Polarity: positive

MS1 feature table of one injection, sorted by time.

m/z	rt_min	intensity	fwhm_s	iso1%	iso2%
618.086	3.88	2.4e1	3	-	-
592.119	3.89	2.9e1	3	-	-
723.096	3.90	5.0e1	3	-	-
115.966	3.90	1.0e1	3	-	-
177.062	3.90	9.1e0	5	-	-
442.135	3.91	1.8e1	3	-	-
145.935	3.92	1.5e1	16	-	-
643.161	3.92	4.9e1	3	-	-
141.967	3.92	2.8e1	3	-	-
633.154	3.93	3.1e1	3	-	-
609.147	3.93	2.8e1	2	-	-
130.971	3.95	4.7e1	57	-	-
115.971	3.95	1.1e1	4	-	-
172.001	3.95	9.1e0	4	-	-
130.012	3.96	1.3e1	8	-	-
728.224	3.97	4.8e1	4	-	-
422.160	3.97	1.7e1	3	-	-
111.991	3.97	1.4e1	4	-	-
158.008	3.98	2.9e1	10	-	-
581.162	3.99	4.8e1	5	-	-
141.965	3.99	3.2e1	6	-	-
596.179	3.99	2.8e1	2	-	-
112.962	4.00	1.4e1	4	-	-
582.151	4.00	1.1e1	5	-	-
337.066	4.01	4.8e1	4	-	-
112.021	4.02	1.0e1	5	-	-
652.813	4.03	3.6e1	4	-	-
708.080	4.04	9.1e0	3	-	-
664.079	4.05	4.6e1	3	-	-
1746.373	4.05	3.0e1	2	-	-
666.083	4.05	2.0e1	3	-	-
186.959	4.05	2.0e1	5	-	-
1715.435	4.05	1.3e1	2	-	-
591.619	4.06	4.3e1	2	-	-
330.556	4.06	3.8e1	3	29	-
566.555	4.06	1.4e1	3	-	-
618.572	4.06	1.2e1	4	-	-
597.160	4.06	9.1e0	5	-	-
619.082	4.07	4.8e1	4	-	-
588.161	4.07	2.5e1	3	-	-
549.164	4.07	2.0e1	3	-	-
310.048	4.07	1.8e1	3	-	-
958.157	4.08	3.1e1	2	-	-
1294.191	4.08	2.9e1	2	-	-
1521.320	4.08	2.1e1	3	-	-
293.072	4.09	3.7e1	3	-	-
610.275	4.10	2.1e1	5	-	-
448.106	4.11	3.7e1	3	-	-
186.964	4.12	2.7e1	7	-	-
151.042	4.13	3.0e1	2	-	-
757.233	4.13	2.1e1	3	-	-
589.615	4.14	1.0e1	2	-	-
1182.226	4.15	2.5e1	5	-	-
310.039	4.15	1.7e1	4	-	-
619.083	4.16	3.9e1	4	-	-
618.070	4.16	3.7e1	3	-	-
1183.242	4.16	3.1e1	2	-	-
445.125	4.16	1.5e1	4	-	-
1185.218	4.16	1.5e1	2	-	-
665.083	4.17	2.7e1	3	-	-
110.021	4.19	1.5e1	7	-	-
130.013	4.20	1.3e1	5	-	-
145.938	4.20	1.1e1	7	-	-
111.021	4.22	2.8e1	12	-	-
237.195	4.25	4.3e1	2	-	-
186.960	4.25	3.4e1	5	-	-
332.121	4.25	1.0e1	3	-	-
110.024	4.27	1.3e1	6	-	-
115.969	4.27	1.2e1	11	-	-
651.101	4.28	1.5e1	4	47	-
633.130	4.29	1.0e1	5	-	-
130.009	4.29	9.1e0	6	-	-
130.973	4.30	5.1e1	11	-	-
617.157	4.30	3.8e1	6	-	-
186.964	4.34	3.7e1	8	-	-
112.019	4.34	1.4e1	11	-	-
236.939	4.35	1.1e1	4	-	-
130.970	4.36	4.6e1	5	-	-
611.165	4.36	2.5e1	6	-	-
158.007	4.37	2.8e1	14	-	-
197.086	4.38	3.0e1	3	-	-
147.053	4.39	2.4e1	3	-	-
664.079	4.40	1.9e1	5	-	-
755.191	4.40	1.8e1	4	-	-
147.045	4.40	1.6e1	4	-	-
339.082	4.40	1.6e1	8	-	-
145.933	4.40	1.3e1	9	-	-
623.138	4.41	2.8e1	4	-	-
786.196	4.41	2.3e1	4	-	-
819.203	4.42	3.9e1	3	-	-
647.169	4.42	3.9e1	3	-	-
803.220	4.42	1.6e1	2	-	-
484.245	4.42	1.4e1	4	-	-
802.200	4.42	1.2e1	4	-	-
596.171	4.44	1.7e1	5	-	-
102.017	4.44	1.6e1	4	-	-
577.162	4.44	1.1e1	4	-	-
186.961	4.47	3.6e1	9	-	-
737.756	4.48	1.1e1	3	-	-
128.956	4.49	5.0e1	58	-	-
